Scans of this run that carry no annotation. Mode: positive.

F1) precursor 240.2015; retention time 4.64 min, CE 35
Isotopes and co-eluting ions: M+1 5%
59.051:49 101.097:59 197.877:49 240.202:100

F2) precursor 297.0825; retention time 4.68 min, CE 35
55.008:21 56.040:22 58.981:22 73.047:100 91.058:37 149.967:25 149.976:38 149.992:33 150.001:29 150.009:28 197.135:25 225.044:42 267.000:98 281.052:84 283.032:80

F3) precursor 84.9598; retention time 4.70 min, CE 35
56.543:100 74.882:87

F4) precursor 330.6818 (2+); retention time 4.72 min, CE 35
70.066:100 72.081:36 74.060:32 84.081:19 86.097:13 88.040:27 120.066:39 129.103:45 151.781:9 185.093:13 196.108:9 210.829:8 230.150:20 273.169:30 273.671:11 292.158:18 377.667:8 448.278:14

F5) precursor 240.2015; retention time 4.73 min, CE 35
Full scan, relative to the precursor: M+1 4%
54.945:46 64.935:57 85.867:59 95.057:54 240.203:100

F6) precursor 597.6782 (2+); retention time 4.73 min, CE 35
97.029:47 126.055:17 128.071:12 138.055:100 144.066:13 168.066:32 173.093:62 186.077:26 239.103:15 302.136:28 373.173:9 395.679:63 396.179:23 401.212:9 445.194:10 516.232:19 605.280:41 869.013:8

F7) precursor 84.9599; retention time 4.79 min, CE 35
50.222:79 55.529:100 56.033:95 74.590:92 78.883:90 79.585:87 80.315:93

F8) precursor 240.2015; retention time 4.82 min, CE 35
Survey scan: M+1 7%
55.063:66 84.081:100 108.868:64 134.002:72 136.076:91 137.010:62 140.137:65 156.009:81 171.882:66

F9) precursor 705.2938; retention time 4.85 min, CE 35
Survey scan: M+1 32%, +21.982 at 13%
128.071:100 138.055:49 173.093:79 276.290:35 280.049:36 302.136:58 322.363:33 345.855:35 430.195:40 485.128:36 644.940:40 705.294:45

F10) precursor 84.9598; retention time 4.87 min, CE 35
50.423:100 51.690:82 60.142:87 81.900:98

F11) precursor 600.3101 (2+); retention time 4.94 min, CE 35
72.081:84 79.778:18 89.849:18 142.792:17 171.150:78 173.547:78 199.145:38 252.086:19 256.988:21 453.554:18 487.432:20 556.895:19 600.313:100 602.502:18 603.290:31 639.075:21 741.769:21 1096.047:23

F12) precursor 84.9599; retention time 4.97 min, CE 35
54.134:100 58.998:97 80.575:89

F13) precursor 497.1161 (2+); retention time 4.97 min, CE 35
72.307:4 84.045:4 130.050:9 136.062:100 137.065:4 159.059:5 173.547:10 177.033:9 293.100:12 341.093:5 348.072:21 367.664:4 428.038:38 429.040:5 437.154:24 517.123:5 566.198:23 567.199:4

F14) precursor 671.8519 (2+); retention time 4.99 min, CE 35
72.081:56 74.060:32 86.097:84 119.082:25 143.100:24 173.503:27 173.513:28 173.523:60 173.556:63 173.566:35 173.575:26 185.166:100 213.161:40 217.083:31 230.114:29 619.333:90 662.844:27 671.852:91

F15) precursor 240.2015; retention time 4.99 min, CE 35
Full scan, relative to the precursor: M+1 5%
83.101:81 185.942:86 196.870:100 222.190:85

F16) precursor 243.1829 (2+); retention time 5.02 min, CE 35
57.070:2 62.060:14 67.054:3 81.070:18 84.045:2 84.081:9 85.065:2 86.097:6 95.086:3 102.092:100 103.095:5 123.117:26 128.107:4 184.170:2 243.184:35 302.197:32 303.201:4 424.308:5

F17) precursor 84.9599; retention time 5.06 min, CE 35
55.465:100 56.675:94 77.478:86 77.815:92

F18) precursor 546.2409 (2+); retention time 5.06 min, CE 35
64.364:12 111.686:12 128.071:16 138.055:100 168.066:22 172.172:13 173.093:39 186.076:20 261.395:13 301.140:19 329.136:23 501.717:14 546.243:31 553.881:12 618.410:14 906.413:17 929.570:13 943.557:17

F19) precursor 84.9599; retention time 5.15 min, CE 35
50.058:97 58.233:91 60.410:88 64.007:96 69.728:87 70.893:83 77.646:100 77.653:83

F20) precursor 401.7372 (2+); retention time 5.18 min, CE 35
70.066:100 72.081:42 74.060:27 84.081:21 129.103:18 130.087:19 147.113:19 159.077:14 169.134:22 171.113:17 197.129:9 351.214:78 351.715:25 392.732:12 401.739:60 404.252:9 505.299:27 604.368:21

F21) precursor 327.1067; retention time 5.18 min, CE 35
89.972:2 98.985:2 110.035:2 128.839:2 135.031:4 136.033:2 149.968:2 149.976:2 150.002:2 152.057:100 153.054:17 153.061:52 158.123:2 252.889:2 265.775:2 290.131:2

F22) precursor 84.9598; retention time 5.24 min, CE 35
57.041:100 58.345:89 58.942:78 59.117:85 80.886:80

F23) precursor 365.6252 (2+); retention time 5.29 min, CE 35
56.050:3 84.045:38 86.097:5 102.056:26 120.045:13 130.050:28 148.040:6 148.061:12 168.066:11 178.073:100 179.076:5 196.060:3 201.124:3 214.072:8 297.111:7 343.116:3 454.148:7 471.176:4

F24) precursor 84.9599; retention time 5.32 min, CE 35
55.506:100 56.050:78

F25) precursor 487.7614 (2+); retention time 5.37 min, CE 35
84.044:8 84.081:11 86.097:27 101.071:28 101.075:8 129.103:35 148.061:16 186.088:11 187.145:100 201.087:11 215.140:40 375.226:9 487.762:14 527.710:9 560.306:15 708.898:8 760.385:20 784.226:8

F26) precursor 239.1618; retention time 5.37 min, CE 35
56.056:36 73.047:74 93.934:43 128.942:37 198.939:38 239.162:100

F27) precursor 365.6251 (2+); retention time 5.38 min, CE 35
60.978:10 70.015:10 82.592:10 84.045:44 101.679:10 102.055:16 111.097:10 120.045:24 130.050:32 148.061:22 163.057:14 178.073:100 234.534:10 273.609:11 297.111:22 385.890:12 458.693:11 536.791:10

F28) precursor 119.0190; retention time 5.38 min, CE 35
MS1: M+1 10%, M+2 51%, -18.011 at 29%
57.021:55 63.008:62 72.081:58 91.055:100 94.865:65 105.003:57

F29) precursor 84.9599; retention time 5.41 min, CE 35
50.092:100 52.355:91 56.817:86 59.102:81 59.472:96 63.130:88

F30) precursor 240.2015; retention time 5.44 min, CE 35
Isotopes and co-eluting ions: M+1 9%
63.916:56 115.869:75 126.956:62 240.203:100

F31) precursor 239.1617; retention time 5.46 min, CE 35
91.952:38 147.897:39 221.087:39 239.163:100

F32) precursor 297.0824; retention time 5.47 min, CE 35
57.005:17 57.066:21 73.047:68 84.968:22 91.058:38 130.066:27 148.175:26 249.031:21 265.021:26 267.000:83 268.010:23 276.112:26 281.053:67 283.031:100

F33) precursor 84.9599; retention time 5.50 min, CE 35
71.148:82 77.983:100 78.143:97

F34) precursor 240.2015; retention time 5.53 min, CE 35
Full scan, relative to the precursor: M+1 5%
59.698:78 59.762:83 80.851:92 103.129:100 119.629:100 124.626:91 207.966:99

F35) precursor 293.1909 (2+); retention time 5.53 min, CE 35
57.070:18 59.049:23 62.060:11 81.070:27 84.081:14 102.092:100 123.117:49 145.050:23 149.024:62 153.868:10 186.784:10 193.139:87 193.641:15 202.108:62 203.111:10 293.192:34 302.197:15 324.218:15

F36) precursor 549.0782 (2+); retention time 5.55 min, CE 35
114.038:5 136.062:100 159.059:15 177.034:9 293.099:5 312.051:8 317.058:6 330.060:12 410.028:11 428.038:32 500.092:11 531.964:7 549.081:35 572.146:7 590.156:19 591.160:5 634.032:5 670.122:10

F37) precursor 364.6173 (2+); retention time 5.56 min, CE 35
72.081:15 84.045:57 102.055:34 120.045:16 130.050:56 148.061:16 168.066:14 173.546:21 176.058:15 187.108:29 214.071:13 295.095:100 296.098:17 313.105:15 341.101:27 452.134:19 493.831:14 542.887:15

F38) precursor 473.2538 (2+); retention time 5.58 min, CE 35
69.070:4 70.065:7 72.081:22 86.097:100 87.100:5 185.166:68 186.169:7 213.161:27 217.082:4 254.125:7 355.175:4 464.251:6 464.752:4 473.255:7 517.274:12 618.325:14 733.351:30 734.354:12

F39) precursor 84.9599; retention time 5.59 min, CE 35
50.128:69 61.136:71 61.233:71 62.057:70 63.234:74 65.065:70 67.714:80 70.092:78 79.186:82 80.567:100

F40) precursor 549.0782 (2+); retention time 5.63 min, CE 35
50.648:11 51.997:14 60.121:12 69.642:13 71.241:12 106.805:13 119.456:12 136.062:100 139.234:11 159.059:21 173.547:19 190.181:14 330.061:20 428.038:38 444.250:12 500.091:14 549.081:39 590.158:24

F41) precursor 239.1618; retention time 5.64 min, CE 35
57.070:32 58.078:34 73.047:51 91.058:42 135.038:36 204.927:38 239.162:100

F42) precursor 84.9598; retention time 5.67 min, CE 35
51.388:100 54.402:93 76.954:79

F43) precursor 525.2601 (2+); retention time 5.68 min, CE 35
70.065:9 173.536:12 175.120:9 187.108:13 195.980:5 201.868:5 228.768:5 237.018:5 246.157:44 303.337:5 322.709:5 467.749:15 468.248:7 525.262:100 804.372:6 827.650:6 977.284:6 1024.954:5

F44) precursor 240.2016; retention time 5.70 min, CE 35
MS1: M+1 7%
52.778:55 95.239:58 98.833:61 101.464:66 102.407:70 127.775:60 173.534:82 178.615:69 226.408:59 240.203:100

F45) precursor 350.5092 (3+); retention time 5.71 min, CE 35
59.113:21 62.211:21 70.066:87 72.081:57 88.040:35 112.087:39 120.081:56 175.119:41 187.108:86 192.691:23 246.156:100 259.156:21 331.847:26 336.169:26 418.214:67 418.715:37 489.816:22 647.830:23

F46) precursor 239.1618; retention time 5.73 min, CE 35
73.047:37 100.127:24 201.776:28 212.953:29 239.163:100

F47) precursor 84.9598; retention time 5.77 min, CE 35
50.332:100 59.073:82 77.072:83

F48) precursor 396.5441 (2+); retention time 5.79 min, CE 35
88.022:4 95.049:5 102.038:4 114.037:9 124.076:4 132.048:5 136.062:100 137.066:6 149.075:4 243.117:11 300.887:4 316.941:5 318.897:14 387.540:6 451.996:5 461.076:5 531.964:12 549.973:4

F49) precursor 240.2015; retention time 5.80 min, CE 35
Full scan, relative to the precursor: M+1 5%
123.871:45 180.169:47 187.187:51 203.093:53 240.203:100

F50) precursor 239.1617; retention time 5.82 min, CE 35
57.070:42 119.961:42 225.044:39 239.163:100

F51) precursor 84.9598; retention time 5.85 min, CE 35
52.319:89 61.614:96 75.434:92 77.895:100

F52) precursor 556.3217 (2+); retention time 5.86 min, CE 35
70.066:9 84.081:5 86.097:28 116.071:23 129.103:9 142.123:4 187.145:4 197.129:11 203.103:3 215.140:6 226.156:9 231.098:4 326.173:5 344.183:3 498.792:4 540.317:8 556.324:100 655.380:4

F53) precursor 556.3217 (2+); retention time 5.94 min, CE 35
70.065:14 84.081:6 86.097:41 115.379:5 116.071:33 129.103:14 187.145:9 197.129:15 203.103:6 215.140:6 226.156:8 231.098:8 326.172:9 498.794:4 540.315:10 556.324:100 617.199:5 655.379:6

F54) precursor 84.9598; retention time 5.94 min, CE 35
50.549:80 53.972:80 60.453:81 61.590:100 62.883:87 66.856:93 81.104:79

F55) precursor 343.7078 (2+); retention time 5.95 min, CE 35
69.070:8 70.066:24 74.060:3 84.081:9 86.097:100 87.100:3 129.103:9 130.087:13 147.113:9 171.113:6 199.181:16 202.109:4 227.176:5 248.161:10 345.214:20 460.242:14 573.327:11 574.330:4

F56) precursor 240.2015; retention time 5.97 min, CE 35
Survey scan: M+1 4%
51.857:58 54.393:52 85.208:53 85.293:54 98.188:52 112.664:50 124.313:45 125.665:47 157.624:56 173.547:82 185.011:54 229.291:52 240.202:100

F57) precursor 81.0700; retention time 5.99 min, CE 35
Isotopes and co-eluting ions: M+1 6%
79.055:84 81.070:100

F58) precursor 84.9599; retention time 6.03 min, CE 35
62.668:79 67.771:88 69.316:100 72.151:76 74.716:78 77.842:86 81.393:89

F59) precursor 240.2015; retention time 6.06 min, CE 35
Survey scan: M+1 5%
51.933:52 75.067:54 77.039:51 240.203:100

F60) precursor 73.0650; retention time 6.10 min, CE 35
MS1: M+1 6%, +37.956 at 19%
55.054:100 73.065:61

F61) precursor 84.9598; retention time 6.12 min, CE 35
66.482:89 76.512:95 77.481:100

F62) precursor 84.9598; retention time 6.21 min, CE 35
63.916:100

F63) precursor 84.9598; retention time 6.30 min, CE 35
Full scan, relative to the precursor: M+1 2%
50.470:97 51.097:95 53.720:100 56.090:99 72.577:97 72.634:93 81.045:99

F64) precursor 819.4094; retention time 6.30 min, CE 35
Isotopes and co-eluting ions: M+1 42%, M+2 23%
84.045:66 86.097:89 101.071:100 105.036:81 139.977:65 159.173:72 230.115:78 254.137:67 263.225:71 357.874:74 393.749:67 552.573:74 665.707:72 681.039:71

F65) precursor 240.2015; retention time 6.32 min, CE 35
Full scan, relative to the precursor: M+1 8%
52.232:63 52.528:69 61.632:64 64.752:67 95.371:69 139.570:64 178.210:59 191.034:60 205.271:59 240.202:100

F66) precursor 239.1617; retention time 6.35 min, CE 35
109.989:25 215.845:24 218.256:23 239.163:100

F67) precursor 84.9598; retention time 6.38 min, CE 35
53.036:98 56.965:87 64.336:87 73.488:100

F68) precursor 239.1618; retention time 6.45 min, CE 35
57.070:27 63.990:32 67.055:28 127.150:32 131.123:28 147.821:29 239.162:100

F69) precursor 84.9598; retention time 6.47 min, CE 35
60.249:85 63.176:96 64.582:91 69.346:100 70.214:83 75.199:89

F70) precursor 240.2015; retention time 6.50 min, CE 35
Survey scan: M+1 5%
107.866:73 124.120:67 151.085:72 240.202:100

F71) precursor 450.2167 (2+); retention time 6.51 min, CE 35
50.374:7 50.979:6 52.196:7 63.723:7 64.705:7 67.569:7 84.081:18 89.493:8 120.081:100 129.103:17 325.583:8 329.744:8 369.214:8 450.220:11 509.274:9 638.316:12

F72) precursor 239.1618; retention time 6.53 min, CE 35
58.924:29 85.899:32 86.065:28 155.111:25 239.163:100

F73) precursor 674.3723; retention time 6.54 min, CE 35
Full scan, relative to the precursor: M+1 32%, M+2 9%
51.065:22 70.065:60 72.081:65 131.892:22 141.889:19 166.063:20 171.113:41 173.133:18 199.108:32 209.864:20 225.278:23 438.244:22 609.265:23 674.377:100

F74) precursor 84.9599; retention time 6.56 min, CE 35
52.399:97 61.082:93 78.018:100

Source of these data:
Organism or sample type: Vibrio cholerae
Instrument: Thermo Fusion Orbitrap
This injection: material: bacterial cells; method: rp pos; strain: N16961 background; sample source: Bacterial origin; factor: mutanat
Title: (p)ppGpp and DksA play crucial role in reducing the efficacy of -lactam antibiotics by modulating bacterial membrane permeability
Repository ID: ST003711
